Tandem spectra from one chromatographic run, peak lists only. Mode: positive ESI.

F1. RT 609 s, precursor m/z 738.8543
# Peak m/z,relative abundance
117.0953,33
438.2826,48
447.2988,35
681.4760,29
682.4702,28
733.1534,28
734.9269,30
734.9566,38
735.4973,100
735.8253,61
736.1675,44
736.4860,35
737.1929,32
738.8547,85

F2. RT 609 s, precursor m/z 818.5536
# Peak m/z,relative abundance
281.1423,4
422.7776,5
608.9193,5
621.2561,5
682.1210,4
682.4601,4
741.5253,5
759.8494,9
787.5226,5
806.0081,5
815.2733,8
816.5609,13
816.9128,6
818.5549,100

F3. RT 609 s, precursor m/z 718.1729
# Peak m/z,relative abundance
108.0895,18
175.1356,28
247.1660,21
267.1748,22
305.1961,21
409.7692,17
563.3754,16
564.3857,14
699.9949,18
715.2383,14
715.4871,100
715.8196,81
716.1454,29
716.4767,19

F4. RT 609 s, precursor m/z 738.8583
# Peak m/z,relative abundance
87.0437,42
101.0951,41
157.1231,40
247.8246,42
264.1714,34
431.3043,48
438.2892,34
674.4345,42
679.4595,39
735.4916,100
735.8204,40
736.4951,46
736.7440,37
738.8487,41

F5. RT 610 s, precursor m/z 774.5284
# Peak m/z,relative abundance
306.2243,10
325.2141,13
467.8070,12
554.3729,12
688.4544,8
725.1577,9
725.4974,8
755.8505,12
770.1896,14
770.5291,28
770.8596,46
771.0585,9
772.5519,11
774.5278,100

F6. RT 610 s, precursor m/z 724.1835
# Peak m/z,relative abundance
166.1230,12
215.1512,16
409.2689,16
445.2791,12
447.2998,14
505.3304,16
621.4141,12
685.4355,42
686.4435,13
720.8308,51
721.1600,74
721.4938,100
721.8375,16
722.2327,11

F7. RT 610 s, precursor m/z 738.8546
# Peak m/z,relative abundance
101.0965,51
117.0924,37
175.1337,43
186.1247,33
195.1522,35
281.8563,54
447.2935,43
563.3751,34
735.5031,97
735.8307,100
736.4944,98
737.0049,35
737.2422,46
738.8561,98

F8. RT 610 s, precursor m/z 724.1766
# Peak m/z,relative abundance
115.0749,19
117.0892,21
233.1752,18
661.4460,15
677.4465,14
685.4230,48
686.4335,22
706.4848,15
720.8224,78
721.1590,93
721.4998,100
721.8021,15
721.9672,24
722.1650,16

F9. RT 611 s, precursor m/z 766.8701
# Peak m/z,relative abundance
101.0724,45
186.1218,41
331.2092,35
351.2205,36
395.7523,39
489.3232,37
707.4848,34
737.4975,36
740.1724,59
740.5243,55
740.8418,85
764.1886,40
764.5082,100
764.8403,64

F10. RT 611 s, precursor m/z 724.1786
# Peak m/z,relative abundance
137.1069,19
247.8279,13
273.1905,14
467.3068,15
505.3362,16
563.3661,13
685.4379,56
686.4395,19
706.4791,16
720.8216,100
721.1545,64
721.4882,64
721.8256,31
724.1810,21

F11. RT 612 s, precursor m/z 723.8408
# Peak m/z,relative abundance
117.0921,42
267.1742,34
331.2174,24
371.2505,40
389.2623,54
679.4604,22
685.4293,100
686.4437,50
706.1472,23
720.4971,28
720.8385,71
721.1531,65
721.4915,66
723.8472,43

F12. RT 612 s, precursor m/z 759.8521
# Peak m/z,relative abundance
101.0723,16
438.7907,14
706.4778,34
740.1696,48
740.5072,16
740.8478,20
755.5067,21
755.8538,58
756.0427,25
756.1818,57
756.5191,14
757.1768,13
757.8677,29
759.8535,100

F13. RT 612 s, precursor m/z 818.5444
# Peak m/z,relative abundance
99.0803,56
101.0989,54
161.1212,52
525.4283,46
526.3436,52
533.3589,51
706.4607,60
755.8516,49
757.8196,46
760.1807,55
814.5544,45
815.5545,63
816.5654,65
816.9084,100

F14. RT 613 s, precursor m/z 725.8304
# Peak m/z,relative abundance
137.1058,2
157.1227,3
247.8259,2
363.9154,2
409.2686,2
496.3313,2
506.3293,1
685.4377,4
686.4431,3
723.2719,1
723.4912,2
723.8387,4
724.1689,3
725.8298,100

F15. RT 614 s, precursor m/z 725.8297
# Peak m/z,relative abundance
99.0798,1
101.0993,1
175.1366,4
305.8708,2
467.3165,1
612.4122,2
685.4266,5
686.4363,2
720.5006,1
721.8365,2
723.4897,1
723.8456,3
724.1874,4
725.8316,100

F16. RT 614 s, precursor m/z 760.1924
# Peak m/z,relative abundance
99.0798,14
447.2945,12
706.1469,16
706.8124,14
725.8361,20
726.4933,12
740.1676,24
740.4914,16
740.8459,16
755.8602,15
756.1735,12
756.5239,15
758.5239,14
760.1867,100

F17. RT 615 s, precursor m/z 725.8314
# Peak m/z,relative abundance
157.1192,1
175.1374,2
267.1795,2
447.2961,1
467.3066,1
467.8198,1
621.4164,1
679.4536,1
685.4332,2
686.4444,2
723.5039,2
723.8341,2
724.1765,3
725.8308,100

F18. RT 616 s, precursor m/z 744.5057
# Peak m/z,relative abundance
101.0931,4
175.1375,4
725.5071,5
725.8342,4
726.1683,9
740.1723,8
740.5078,80
740.8414,100
740.9312,6
741.1762,57
741.5034,13
741.8394,11
742.1606,4
744.5124,12

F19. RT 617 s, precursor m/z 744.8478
# Peak m/z,relative abundance
233.1816,6
375.2385,7
563.3774,7
725.4994,31
725.8274,21
726.1655,10
726.5084,10
740.4966,10
740.8399,100
741.1726,73
741.5148,62
741.8427,11
742.1848,12
744.8407,35

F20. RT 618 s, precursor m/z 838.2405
# Peak m/z,relative abundance
173.0798,28
255.0669,15
364.2598,14
725.8211,20
788.8745,15
789.2022,17
789.5420,21
818.2324,14
819.5446,13
821.1810,15
833.9049,15
835.9246,21
836.5628,18
838.2371,100

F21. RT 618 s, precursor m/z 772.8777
# Peak m/z,relative abundance
101.0947,39
157.1220,40
467.3117,48
525.3563,49
554.3732,54
583.9154,35
707.6349,39
726.1672,37
768.8608,100
769.1870,48
769.5314,86
769.8495,85
770.1870,35
770.5248,59

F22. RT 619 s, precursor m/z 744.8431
# Peak m/z,relative abundance
117.0870,19
325.2250,11
621.4226,9
725.4855,35
725.8293,17
726.1645,14
740.5022,16
740.8391,100
741.1747,78
741.5114,60
741.8444,16
742.8409,9
742.9962,12
744.8418,48

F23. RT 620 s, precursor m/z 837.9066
# Peak m/z,relative abundance
117.0895,7
173.0767,10
216.9248,6
357.9120,5
379.1341,6
575.8836,5
788.8518,8
834.6142,6
835.0911,6
835.5991,9
835.9191,7
836.1885,7
836.2482,8
837.9022,100

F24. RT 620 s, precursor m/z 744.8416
# Peak m/z,relative abundance
99.0820,14
525.8519,10
725.1896,7
725.5002,20
725.8193,19
726.1697,19
737.4895,9
740.5071,11
740.8405,30
741.1773,71
741.5103,48
741.8415,13
742.1866,11
744.8397,100

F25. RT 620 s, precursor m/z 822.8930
# Peak m/z,relative abundance
331.8738,7
388.2545,9
504.3287,10
619.4041,8
634.0667,8
681.4420,7
774.2177,8
782.0365,8
797.5608,10
818.5495,8
818.8883,37
819.2242,47
819.8990,8
822.8941,100

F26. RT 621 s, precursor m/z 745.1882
# Peak m/z,relative abundance
85.0608,23
173.0813,25
175.1304,27
457.9147,24
483.3350,25
725.4886,49
725.8399,74
726.1620,75
740.8592,27
741.1700,100
741.5007,56
741.5411,37
742.1545,22
742.5079,30

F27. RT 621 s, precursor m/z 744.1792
# Peak m/z,relative abundance
389.2495,4
725.4992,7
725.8295,14
726.1631,11
735.4638,6
740.1768,35
740.5096,100
740.8365,92
741.1779,52
741.5107,20
741.8386,11
742.1771,6
742.5168,7
744.1724,34

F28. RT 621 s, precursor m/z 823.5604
# Peak m/z,relative abundance
583.3845,9
686.4455,8
769.2112,15
774.1851,9
774.5208,16
784.2804,10
797.2747,8
803.5438,13
804.2145,19
820.2959,8
821.5695,13
821.6418,11
821.7480,9
823.5622,100

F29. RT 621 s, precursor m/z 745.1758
# Peak m/z,relative abundance
99.0815,11
186.1292,7
233.1791,10
706.6381,6
725.4957,17
725.8355,15
726.1680,20
740.8535,6
741.1832,15
741.5111,19
741.8358,12
742.5215,17
743.2046,7
745.1783,100

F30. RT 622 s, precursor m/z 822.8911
# Peak m/z,relative abundance
265.1904,9
297.8632,13
651.4310,10
656.0538,10
723.5429,11
774.2000,12
793.6472,10
795.7669,10
798.7365,12
803.5500,12
818.8867,30
819.3179,10
819.5587,17
822.8917,100

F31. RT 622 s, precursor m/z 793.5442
# Peak m/z,relative abundance
233.1722,9
267.8425,9
371.2397,9
740.1721,10
740.5063,10
740.8208,8
774.8597,10
789.2086,24
789.5411,100
789.8692,67
790.2135,24
790.5496,16
791.1978,9
793.5408,32

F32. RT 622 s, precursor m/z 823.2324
# Peak m/z,relative abundance
215.1404,5
602.0331,6
726.1642,7
759.5292,6
774.5187,12
782.4958,6
803.8855,6
809.6880,6
818.8804,7
819.2109,6
820.5573,8
821.2435,11
821.5726,14
823.2289,100

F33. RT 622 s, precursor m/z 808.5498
# Peak m/z,relative abundance
233.1709,9
275.0352,7
385.9465,8
435.8028,8
734.5139,8
745.5070,8
796.8002,7
803.2552,8
804.2258,14
804.5563,23
804.8806,8
806.0792,8
806.5449,10
808.5512,100

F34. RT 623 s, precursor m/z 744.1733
# Peak m/z,relative abundance
244.1681,6
409.2757,6
456.8360,5
491.3484,5
725.4938,14
725.8498,6
740.1746,34
740.5072,100
740.7409,5
740.8399,60
741.1756,25
741.5088,25
742.5151,7
744.1767,46

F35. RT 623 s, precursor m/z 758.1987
# Peak m/z,relative abundance
99.0802,58
117.0898,46
231.1556,34
313.1998,38
397.7832,40
467.3087,35
679.4572,60
726.1668,58
729.0125,36
735.4974,33
754.5178,40
754.8440,100
755.0190,46
755.5082,71

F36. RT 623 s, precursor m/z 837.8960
# Peak m/z,relative abundance
161.1188,5
216.9627,6
321.7206,5
402.9194,5
409.2910,7
467.7935,6
759.5172,6
760.2258,9
775.0688,6
825.5025,5
834.5690,12
835.5876,12
836.2510,12
837.9021,100

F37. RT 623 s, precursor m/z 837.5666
# Peak m/z,relative abundance
173.0799,12
181.1148,8
215.1427,7
438.2947,8
522.3190,7
725.4957,11
793.0135,9
808.5524,7
832.6724,7
833.5653,10
834.7686,7
835.5901,11
835.9039,9
837.5734,100

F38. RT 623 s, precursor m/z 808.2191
# Peak m/z,relative abundance
255.1571,12
408.2625,9
424.3524,8
489.3257,9
726.1791,12
778.1895,11
793.5757,12
803.8760,14
804.2063,40
804.5422,43
804.8883,18
805.5490,9
806.5685,24
808.2208,100

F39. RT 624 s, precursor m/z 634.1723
# Peak m/z,relative abundance
97.0676,12
133.0853,11
165.0108,12
177.0141,12
266.9730,11
390.2876,12
419.1897,14
619.9015,10
630.9272,14
631.3481,10
631.4229,20
631.4671,19
632.3531,11
634.1724,100

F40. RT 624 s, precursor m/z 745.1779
# Peak m/z,relative abundance
175.1288,3
233.1772,4
244.1683,3
467.3126,3
554.3641,4
725.5110,5
725.8322,10
726.1681,4
741.1705,8
741.4955,5
742.2405,3
742.8458,6
743.5416,5
745.1784,100

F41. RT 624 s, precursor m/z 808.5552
# Peak m/z,relative abundance
253.1678,7
547.8598,8
661.4477,8
684.9567,6
744.8566,10
759.5107,8
789.5360,10
804.5440,18
804.6036,10
804.8521,10
805.2195,8
806.5748,16
806.8979,12
808.5529,100

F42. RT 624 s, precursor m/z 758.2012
# Peak m/z,relative abundance
79.0573,65
117.0907,100
342.2212,51
489.8644,51
496.3278,59
714.9663,66
732.9764,54
738.5317,56
754.6073,75
754.8416,90
755.1855,79
755.5340,57
756.0330,69
758.1985,81

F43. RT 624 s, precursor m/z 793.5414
# Peak m/z,relative abundance
117.0947,13
288.6931,11
419.2656,9
727.5170,11
741.1721,11
748.9769,9
774.0629,9
788.8733,15
789.2114,44
789.5370,100
789.8734,84
790.2023,20
790.5396,11
793.5382,60

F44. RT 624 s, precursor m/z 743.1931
# Peak m/z,relative abundance
117.0881,12
157.1223,7
273.1853,7
612.4174,10
670.4501,7
725.4940,9
740.1791,79
740.2494,11
740.5118,100
740.7381,9
740.8371,56
741.0168,9
741.1785,49
741.5139,13

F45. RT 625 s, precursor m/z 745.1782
# Peak m/z,relative abundance
117.0887,5
325.2167,5
380.2505,3
496.3322,4
563.3843,3
725.5170,5
725.8269,6
737.5036,3
741.1776,5
741.5037,5
741.8337,3
743.1940,5
743.2759,3
745.1791,100

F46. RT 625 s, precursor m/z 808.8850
# Peak m/z,relative abundance
525.3522,15
593.3848,8
612.9297,13
727.0184,9
750.8343,9
759.0092,9
759.5342,17
759.8585,19
804.5417,12
805.5411,9
806.5585,11
807.0731,12
807.2220,31
808.8868,100

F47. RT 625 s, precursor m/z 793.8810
# Peak m/z,relative abundance
173.0726,13
175.1289,19
513.0331,14
548.8755,15
745.8537,18
774.1890,15
774.8624,32
780.0331,16
789.8740,45
790.1976,23
790.8834,21
791.5684,13
792.2268,13
793.8738,100

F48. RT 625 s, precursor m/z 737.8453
# Peak m/z,relative abundance
175.1230,22
197.1163,21
287.1922,22
438.2862,32
439.2876,23
505.3387,23
734.0209,35
734.1788,23
734.5213,35
734.8318,32
735.1532,100
735.4763,39
735.5184,33
735.8251,25

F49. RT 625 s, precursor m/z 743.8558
# Peak m/z,relative abundance
273.1898,9
331.2307,9
725.8409,9
737.5070,13
740.0022,11
740.1635,27
740.2427,12
740.5059,100
740.7529,10
740.8407,51
741.1786,27
741.5084,24
741.8510,9
743.8521,11

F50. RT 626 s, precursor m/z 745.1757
# Peak m/z,relative abundance
233.1755,3
244.1586,3
264.1837,2
621.4220,3
631.4018,2
686.7921,2
725.8269,5
726.1597,3
741.5296,3
742.1625,2
742.8682,2
743.1915,3
743.5184,6
745.1771,100

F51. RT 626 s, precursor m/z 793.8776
# Peak m/z,relative abundance
117.0922,13
187.0518,10
199.1037,12
633.4354,10
737.1696,9
744.8830,10
774.1858,19
774.5302,17
789.5483,16
789.8666,33
790.2052,26
790.3340,9
792.0410,11
793.8721,100

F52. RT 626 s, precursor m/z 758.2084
# Peak m/z,relative abundance
101.0699,42
247.1603,43
255.1554,45
505.3388,53
563.3848,50
564.9238,46
692.7315,42
720.1057,52
723.4996,45
754.5096,70
754.8423,100
755.1698,82
755.5095,71
758.2009,54

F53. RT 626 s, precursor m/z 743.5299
# Peak m/z,relative abundance
273.1908,23
305.8716,20
438.7946,13
503.3049,16
541.3467,15
740.1576,26
740.2429,22
740.5056,100
740.7362,14
740.8496,76
741.1653,15
741.5129,31
741.8561,17
743.5226,18

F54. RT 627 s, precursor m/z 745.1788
# Peak m/z,relative abundance
117.0925,2
244.1652,3
438.2938,2
525.3465,3
725.8445,5
726.1654,3
737.5070,2
741.1724,2
741.6505,2
742.5087,3
743.1889,4
743.2320,2
743.5259,5
745.1780,100

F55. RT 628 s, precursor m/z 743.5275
# Peak m/z,relative abundance
117.0903,48
137.1032,21
313.2099,33
563.3812,20
726.2034,22
737.8506,26
739.9885,20
740.1711,71
740.2376,35
740.5145,62
740.5478,44
740.8372,100
741.5073,72
743.5181,20

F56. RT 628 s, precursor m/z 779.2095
# Peak m/z,relative abundance
301.2064,13
715.4712,13
725.5031,17
725.5945,16
725.8365,18
726.4708,19
759.5431,15
760.1938,49
774.5276,15
775.2015,100
775.5557,22
775.8619,21
777.5482,17
779.1998,86

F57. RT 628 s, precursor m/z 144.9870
# Peak m/z,relative abundance
103.9532,4
121.9664,100
123.9630,12
131.9626,10

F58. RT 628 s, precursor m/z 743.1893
# Peak m/z,relative abundance
117.0958,16
244.1611,18
327.1538,21
563.3785,27
576.5473,16
664.2462,17
726.1504,20
735.5247,29
737.5057,27
738.1867,16
740.1667,77
740.4330,26
740.5089,100
740.8361,69

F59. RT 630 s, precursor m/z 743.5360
# Peak m/z,relative abundance
159.1316,44
313.1958,37
387.2324,32
389.2473,31
438.2896,34
662.7034,34
670.9568,37
735.4778,39
737.5012,32
739.9893,42
740.1770,100
740.4931,80
740.7268,42
741.1798,42

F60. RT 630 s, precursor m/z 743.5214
# Peak m/z,relative abundance
176.7992,47
273.1712,53
305.8676,62
389.2505,60
467.8226,65
505.3259,53
525.8799,62
621.4141,52
679.4571,85
739.8317,61
740.4907,59
740.5229,64
741.1726,100
741.8613,53

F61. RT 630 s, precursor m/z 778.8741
# Peak m/z,relative abundance
384.9324,12
725.8459,21
726.1619,20
744.8522,11
745.8570,11
759.5175,18
759.8463,17
774.5422,32
774.8611,100
775.1910,71
775.5251,42
776.8873,24
777.2112,15
778.8627,88
